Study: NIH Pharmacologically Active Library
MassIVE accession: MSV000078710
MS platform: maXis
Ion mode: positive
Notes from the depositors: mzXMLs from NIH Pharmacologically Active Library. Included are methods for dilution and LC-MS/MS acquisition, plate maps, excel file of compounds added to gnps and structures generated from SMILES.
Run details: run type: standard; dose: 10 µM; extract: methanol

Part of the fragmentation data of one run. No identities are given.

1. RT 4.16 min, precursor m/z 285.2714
# MZ,I(rel)
57.936,439
86.919,500
117.142,377
154.100,347
170.097,541
182.096,398
185.119,1000
186.131,428
196.118,377
209.115,439
214.057,521
218.191,418
224.138,500
227.929,510
228.137,408
251.995,367
268.203,418
269.212,357

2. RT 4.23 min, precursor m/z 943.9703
# MZ,I(rel)
107.971,1000
285.095,877
290.936,877
293.167,702
360.854,649
382.038,947
384.017,755
471.973,632
477.776,912
480.722,895
529.236,614
536.150,684
539.820,649
581.882,877
590.353,649
648.898,684
730.618,702
753.460,789

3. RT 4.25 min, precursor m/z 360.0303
# MZ,I(rel)
90.034,302
92.049,79
98.998,162
100.997,119
119.038,92
139.990,92
142.005,72
145.005,70
146.023,1000
154.005,703
155.003,213
156.002,265
169.024,68
181.060,67
243.037,122
269.015,72
271.027,90
285.044,103

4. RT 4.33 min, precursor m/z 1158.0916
# MZ,I(rel)
105.877,135
179.852,132
225.280,146
237.108,1000
237.143,123
238.122,135
288.152,120
365.139,126
564.986,112
628.372,103
678.177,183
723.025,100
737.256,115
761.864,146
849.861,100
914.705,143
943.979,169
944.001,126

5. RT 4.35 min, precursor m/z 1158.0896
# MZ,I(rel)
75.043,82
131.136,74
208.804,69
237.108,1000
237.168,74
238.113,248
289.088,67
327.231,77
414.839,69
543.944,88
544.886,111
603.996,87
629.725,78
703.739,67
797.076,80
926.112,96
943.994,103
944.935,75

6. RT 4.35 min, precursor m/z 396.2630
# MZ,I(rel)
62.038,563
126.015,437
154.065,1000
184.199,552
185.122,598
185.214,460
195.080,517
196.073,437
198.053,552
214.071,448
238.116,483
239.158,552
248.171,563
271.047,620
289.921,678
303.851,494
366.220,471
381.204,632

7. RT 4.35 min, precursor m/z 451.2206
# MZ,I(rel)
116.106,158
154.120,221
202.123,147
216.990,140
223.043,143
228.121,158
235.846,162
237.112,1000
238.110,390
239.081,143
239.115,136
268.184,136
277.180,177
290.142,210
323.233,136
410.259,125
430.780,114
449.262,210

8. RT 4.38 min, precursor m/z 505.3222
# MZ,I(rel)
105.029,830
128.964,1000
132.986,604
174.077,717
209.141,736
271.096,623
285.196,566
312.938,1000
314.860,680
316.087,812
316.976,755
342.141,793
379.839,906
386.200,981
407.281,698
409.151,755
431.304,641
459.230,604

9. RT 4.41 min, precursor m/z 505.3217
# MZ,I(rel)
95.008,737
140.081,737
158.923,737
165.143,737
223.105,877
231.852,737
234.268,772
248.874,877
250.749,842
270.867,684
291.873,772
319.902,719
329.204,772
344.985,702
402.846,772
476.359,1000
480.311,1000
481.800,842

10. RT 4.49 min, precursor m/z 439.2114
# MZ,I(rel)
118.063,302
131.068,322
133.067,356
147.845,362
178.081,342
198.932,322
204.103,839
205.111,242
239.925,396
284.175,262
286.152,242
289.136,349
297.920,269
308.962,242
314.875,269
334.850,342
365.183,1000
366.194,503

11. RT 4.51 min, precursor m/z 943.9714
# MZ,I(rel)
135.014,981
156.950,804
158.961,863
247.140,1000
300.857,647
311.159,804
459.034,686
507.095,824
548.898,941
581.392,745
610.696,647
612.980,569
629.904,628
640.766,667
689.685,667
743.435,569
782.014,863
829.244,941

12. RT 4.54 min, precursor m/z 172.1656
# MZ,I(rel)
115.051,1000
124.978,525
134.942,404
138.953,485
154.068,354
156.964,545

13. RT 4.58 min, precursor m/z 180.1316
# MZ,I(rel)
92.047,417
107.073,494
113.962,583
115.057,406
120.045,1000
121.053,604
130.938,615
134.979,330
137.047,483
138.058,198
148.994,374
150.954,505
152.071,517
152.112,593

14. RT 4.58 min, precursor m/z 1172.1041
# MZ,I(rel)
110.005,136
248.127,146
251.127,1000
251.179,143
252.124,153
253.141,157
481.188,132
616.005,132
627.020,199
761.221,192
772.669,139
775.166,136
822.289,206
838.082,139
937.899,139
943.980,300
958.609,164
1018.211,143

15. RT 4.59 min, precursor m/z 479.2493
# MZ,I(rel)
149.026,111
195.029,99
195.224,104
208.999,88
217.049,90
228.949,88
231.910,97
244.062,95
249.150,95
250.177,1000
251.126,553
251.179,93
271.155,106
286.866,95
311.194,90
322.900,88
424.904,133
476.358,93

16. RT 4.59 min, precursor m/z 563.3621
# MZ,I(rel)
156.944,755
212.934,1000
250.185,911
261.083,644
280.993,622
286.151,889
316.901,777
318.061,822
337.116,822
362.917,978
372.235,644
412.932,777
427.291,978
454.096,1000
466.247,800
470.529,955
489.348,911
509.788,955

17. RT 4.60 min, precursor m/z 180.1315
# MZ,I(rel)
92.051,350
94.075,248
115.846,299
117.931,427
120.044,837
121.047,359
129.111,162
137.048,1000
156.982,359
159.031,487

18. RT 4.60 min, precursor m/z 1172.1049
# MZ,I(rel)
174.093,108
229.069,101
251.125,1000
251.177,80
252.128,99
429.784,85
480.817,87
632.800,96
638.873,139
639.411,80
700.627,80
808.223,108
871.788,96
883.309,96
883.617,87
923.224,85
943.988,139
944.050,89

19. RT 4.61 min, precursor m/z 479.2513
# MZ,I(rel)
61.920,63
71.970,75
122.873,91
193.030,63
221.031,69
223.896,63
239.247,72
239.919,91
249.145,81
249.920,64
250.178,1000
251.048,64
251.122,508
251.180,253
252.121,94
252.178,63
253.134,69
284.152,66

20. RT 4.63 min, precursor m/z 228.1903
# MZ,I(rel)
95.086,851
101.057,213
109.101,1000
111.027,660
111.043,511
119.088,458
129.059,606
133.097,117
135.116,383
142.838,53
165.143,691
175.121,500
182.096,330
223.037,564
224.988,553

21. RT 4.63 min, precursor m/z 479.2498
# MZ,I(rel)
101.947,64
113.000,77
114.141,65
150.150,75
153.054,74
167.059,62
230.808,70
249.766,61
250.176,1000
251.123,294
251.181,261
252.127,91
268.197,61
287.082,83
349.868,68
361.118,64
385.016,68
442.303,65

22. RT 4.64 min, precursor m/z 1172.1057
# MZ,I(rel)
87.924,102
102.030,68
205.042,67
233.069,67
247.854,85
250.178,80
251.125,1000
251.178,60
252.128,172
435.186,70
558.020,60
643.995,68
674.745,73
735.155,75
870.849,68
913.399,63
943.991,138
945.017,58

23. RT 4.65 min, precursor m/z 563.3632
# MZ,I(rel)
156.945,637
161.058,1000
165.071,697
250.176,606
290.698,667
295.917,727
314.949,773
333.174,576
338.840,864
384.898,576
428.857,606
437.506,652
502.982,697
505.336,606
521.854,833
530.162,712
542.033,667
561.269,621

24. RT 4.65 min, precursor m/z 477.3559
# MZ,I(rel)
153.952,94
220.044,123
236.920,76
240.095,103
246.140,89
247.125,100
250.177,1000
251.074,76
251.133,109
251.182,397
252.128,116
252.185,91
253.191,74
261.872,94
282.858,107
289.146,89
439.369,112
475.339,83

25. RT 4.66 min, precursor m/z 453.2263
# MZ,I(rel)
118.060,580
120.070,359
144.079,649
152.002,351
162.065,313
175.027,336
190.087,359
192.105,328
213.030,321
218.115,1000
219.127,389
246.156,420
252.077,420
257.038,344
342.236,344
351.176,336
379.219,649
408.833,427

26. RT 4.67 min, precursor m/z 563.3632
# MZ,I(rel)
122.103,609
146.939,624
234.082,812
263.162,609
307.261,681
311.859,681
313.199,696
322.814,696
349.247,725
350.971,594
366.075,783
389.249,624
398.703,609
404.154,667
457.313,870
508.316,652
556.836,754
561.729,1000

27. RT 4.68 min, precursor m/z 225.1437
# MZ,I(rel)
119.086,412
122.968,265
129.149,270
134.070,235
136.049,245
139.066,235
149.057,377
149.095,676
154.065,260
155.075,250
161.129,245
165.145,299
167.070,338
171.105,711
177.087,495
178.091,382
195.100,1000
210.123,740

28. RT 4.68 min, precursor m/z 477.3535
# MZ,I(rel)
63.981,87
111.089,72
146.194,91
155.043,115
173.120,82
215.162,78
243.161,72
244.890,76
247.163,89
249.156,93
250.177,1000
251.179,345
252.177,158
277.936,87
308.250,85
349.105,87
369.315,80
398.862,85

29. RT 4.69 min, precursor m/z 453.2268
# MZ,I(rel)
130.067,290
137.108,253
138.967,258
144.086,280
146.094,290
164.104,274
191.092,274
192.101,269
218.117,1000
223.126,253
228.128,263
249.106,269
251.181,274
293.893,312
330.831,285
379.200,876
380.204,365
402.248,269

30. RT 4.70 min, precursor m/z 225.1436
# MZ,I(rel)
105.069,162
109.065,165
121.062,226
121.101,193
131.096,162
139.038,374
139.113,265
149.094,489
156.080,402
168.076,254
171.106,430
177.094,377
182.097,170
184.113,193
195.032,165
195.101,567
210.124,1000
225.148,983

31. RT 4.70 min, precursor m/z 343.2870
# MZ,I(rel)
128.106,191
135.093,323
169.015,262
179.065,257
189.020,251
221.067,301
221.989,191
235.152,290
240.229,1000
241.242,279
250.138,191
271.037,213
273.962,219
283.166,246
311.311,180
314.236,197
318.079,191
333.185,213

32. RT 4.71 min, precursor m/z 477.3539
# MZ,I(rel)
91.866,79
110.096,67
126.053,94
166.088,85
186.938,83
199.871,81
240.138,74
244.746,109
247.125,85
250.176,1000
251.178,133
266.011,81
287.149,79
328.894,74
339.206,70
345.215,68
375.746,70
471.178,81

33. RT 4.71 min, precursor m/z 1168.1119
# MZ,I(rel)
225.086,141
247.047,131
247.128,1000
248.074,128
248.138,135
249.141,104
250.185,217
251.123,125
265.139,144
272.074,159
331.827,116
536.989,128
714.291,128
763.931,113
771.885,128
802.829,159
943.980,385
968.911,107

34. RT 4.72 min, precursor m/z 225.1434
# MZ,I(rel)
84.994,149
95.052,171
105.069,245
109.062,218
121.066,233
122.075,149
148.128,213
149.060,230
149.094,230
151.074,228
165.124,238
167.071,243
168.077,307
177.091,262
195.101,1000
196.107,205
210.126,795
211.130,191

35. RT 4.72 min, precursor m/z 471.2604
# MZ,I(rel)
45.990,107
145.066,107
165.069,99
222.944,116
223.926,105
247.131,1000
247.162,160
248.135,179
248.949,96
250.178,292
251.182,132
265.140,201
286.893,151
300.202,127
323.190,118
324.214,94
381.470,146
399.255,94

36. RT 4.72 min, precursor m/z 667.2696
# MZ,I(rel)
120.077,505
152.961,464
174.089,794
180.071,495
181.048,1000
182.055,680
204.103,464
215.112,516
254.082,464
277.110,474
335.165,505
406.896,464
415.391,485
491.901,629
494.218,495
495.275,546
506.200,485
605.734,464

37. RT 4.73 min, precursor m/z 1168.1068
# MZ,I(rel)
110.095,166
225.233,162
247.128,1000
248.133,206
251.131,142
282.962,154
415.221,166
493.076,154
537.400,142
578.248,146
778.423,170
795.037,178
862.160,146
862.593,162
935.086,166
943.999,595
946.000,142
975.228,142

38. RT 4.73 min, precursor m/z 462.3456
# MZ,I(rel)
102.088,203
103.957,185
152.850,167
163.117,238
166.997,207
184.143,189
203.137,181
219.173,793
220.175,339
247.137,194
266.174,308
285.771,273
322.235,396
322.267,194
323.243,220
327.156,176
362.265,1000
363.264,388

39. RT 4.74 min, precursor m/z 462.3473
# MZ,I(rel)
77.971,142
102.090,142
121.119,140
123.121,182
142.873,177
163.112,268
205.113,140
206.149,140
210.111,145
219.176,1000
247.053,142
252.776,151
266.174,171
306.678,145
362.263,781
363.276,416
407.301,145
462.350,217

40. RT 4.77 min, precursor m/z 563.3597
# MZ,I(rel)
239.044,510
250.182,430
300.878,390
302.035,370
305.059,340
328.175,440
328.990,450
333.413,370
360.796,560
360.865,580
378.854,460
396.837,350
445.792,490
478.241,400
481.035,560
512.038,390
546.699,350
561.365,1000

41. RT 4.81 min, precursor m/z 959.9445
# MZ,I(rel)
107.966,1000
178.004,439
234.143,450
259.071,439
266.050,406
292.901,505
301.230,483
454.512,472
526.931,406
623.706,428
644.839,406
645.314,483
652.097,417
742.936,417
755.937,406
757.678,472
781.753,439
919.968,406

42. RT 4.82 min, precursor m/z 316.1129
# MZ,I(rel)
105.070,372
110.976,638
120.074,447
124.994,394
171.104,489
195.107,468
197.086,362
215.039,575
216.065,415
216.979,383
225.113,500
234.997,394
237.128,383
259.052,575
260.054,1000
261.068,404
269.251,458
290.172,394

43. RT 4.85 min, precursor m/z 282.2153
# MZ,I(rel)
63.080,293
132.090,264
143.995,287
144.074,264
145.041,236
167.077,310
168.079,494
170.090,247
181.088,391
182.110,299
188.058,230
196.034,276
197.121,1000
198.124,253
202.021,281
204.045,293
210.128,638
211.127,316

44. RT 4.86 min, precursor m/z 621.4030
# MZ,I(rel)
119.909,634
224.206,788
251.023,827
253.071,923
255.235,654
333.097,865
345.126,827
385.328,923
395.985,654
404.939,654
469.800,885
475.495,731
484.004,1000
496.139,846
504.651,673
506.674,1000
523.806,634
570.886,827

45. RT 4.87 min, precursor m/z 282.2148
# MZ,I(rel)
51.949,463
137.094,200
169.098,431
171.086,379
171.112,316
174.969,537
175.082,305
182.104,379
183.074,263
188.951,621
196.101,558
197.109,505
198.107,474
201.054,505
210.123,1000
221.935,295
225.980,547
239.069,253

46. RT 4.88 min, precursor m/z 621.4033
# MZ,I(rel)
143.001,716
290.861,746
293.722,671
309.109,716
312.885,687
367.439,642
450.401,955
471.410,746
484.196,716
498.402,1000
508.854,657
521.835,671
538.382,716
546.364,687
580.125,687
587.174,702
589.467,687
619.056,671

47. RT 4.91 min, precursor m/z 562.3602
# MZ,I(rel)
123.123,264
140.957,272
219.170,328
249.156,360
266.174,392
267.188,320
274.142,344
308.178,320
309.014,328
314.878,296
332.219,280
337.222,272
339.286,344
339.983,312
362.273,1000
363.266,520
447.988,320
464.895,296

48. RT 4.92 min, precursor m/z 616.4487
# MZ,I(rel)
116.101,767
185.897,633
240.960,633
269.052,583
331.055,567
337.101,600
341.225,783
358.072,700
366.673,1000
398.818,583
404.194,600
425.023,867
440.847,667
465.990,917
466.785,700
486.459,600
528.069,700
594.728,600

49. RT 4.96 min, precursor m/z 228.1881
# MZ,I(rel)
46.911,220
53.072,215
98.959,235
114.092,160
129.992,240
138.963,220
156.080,395
156.974,160
163.958,150
170.095,220
171.101,1000
172.113,175
182.095,175
184.104,255
185.116,160
185.926,215
195.104,50
226.129,155

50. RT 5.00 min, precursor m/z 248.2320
# MZ,I(rel)
64.000,182
93.029,249
93.054,196
106.067,612
134.942,172
159.028,196
161.081,215
163.143,282
163.996,172
164.210,211
176.163,268
177.155,220
201.147,177
204.000,211
204.173,191
216.849,273
232.009,249
248.235,1000

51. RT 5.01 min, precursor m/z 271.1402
# MZ,I(rel)
60.917,530
105.068,443
117.066,183
140.971,400
147.115,435
159.017,1000
160.031,313
175.928,504
176.139,235
184.111,383
185.119,296
186.089,391
210.117,313
212.104,348
225.161,296
226.159,348
226.920,296
254.923,356

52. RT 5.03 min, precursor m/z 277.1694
# MZ,I(rel)
49.934,398
114.969,323
119.064,333
149.097,1000
164.923,183
166.134,495
170.056,548
170.953,365
190.899,452
196.902,624
198.085,376
198.113,441
210.917,387
216.940,764
234.960,462
262.149,484
263.165,387
275.079,462

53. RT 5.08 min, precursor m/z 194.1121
# MZ,I(rel)
71.101,170
98.973,143
105.074,48
106.066,88
109.082,115
119.001,93
132.029,88
134.059,807
135.070,125
150.055,243
150.985,40
151.020,110
151.062,1000
151.152,35
152.066,211
164.075,115
166.087,228
179.091,185

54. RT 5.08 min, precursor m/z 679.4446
# MZ,I(rel)
120.007,673
144.928,673
155.045,873
285.112,745
319.009,600
358.980,964
375.171,964
383.022,655
395.102,764
421.306,600
429.277,818
429.941,636
436.062,1000
518.784,600
544.612,655
546.383,636
556.122,673
571.253,673

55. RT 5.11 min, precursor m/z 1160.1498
# MZ,I(rel)
199.244,164
226.956,172
239.160,1000
240.162,156
367.134,184
416.414,152
453.058,188
537.386,156
588.705,211
745.129,168
760.721,176
834.658,176
943.972,234
943.989,402
944.060,320
944.115,211
944.996,234
1114.997,156

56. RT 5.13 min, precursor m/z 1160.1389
# MZ,I(rel)
109.880,177
155.105,233
192.014,172
237.102,216
239.163,1000
240.164,224
241.068,172
242.141,228
408.326,194
515.837,172
528.833,181
593.767,190
611.410,181
698.716,190
762.699,203
855.796,207
915.289,233
943.985,172

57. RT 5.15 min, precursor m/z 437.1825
# MZ,I(rel)
102.924,1000
112.888,562
119.089,709
133.062,729
186.940,104
227.019,688
250.169,500
303.113,750
303.143,875
314.998,646
331.214,917
341.865,729
344.191,208
349.994,709
350.881,771
360.978,771
364.868,646
385.265,709

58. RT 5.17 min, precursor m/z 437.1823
# MZ,I(rel)
168.950,730
174.934,778
197.075,730
221.147,635
221.953,683
231.095,730
262.998,667
263.185,619
268.902,619
291.153,572
295.886,1000
303.123,619
313.347,699
329.883,635
342.856,572
376.804,572
416.020,635
435.361,603

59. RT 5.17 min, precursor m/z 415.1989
# MZ,I(rel)
104.063,273
112.052,388
116.946,273
118.074,374
119.084,1000
120.085,317
129.054,374
147.062,281
174.982,417
201.159,338
206.126,432
240.931,259
242.033,245
299.072,317
323.229,331
339.162,360
342.834,281
412.293,295

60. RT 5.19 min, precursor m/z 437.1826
# MZ,I(rel)
107.085,388
108.012,448
146.864,379
159.016,388
169.059,466
243.096,388
251.118,319
252.242,448
278.138,388
278.978,319
287.240,319
303.120,1000
314.102,310
317.022,457
359.233,336
364.181,388
378.862,328
384.157,336
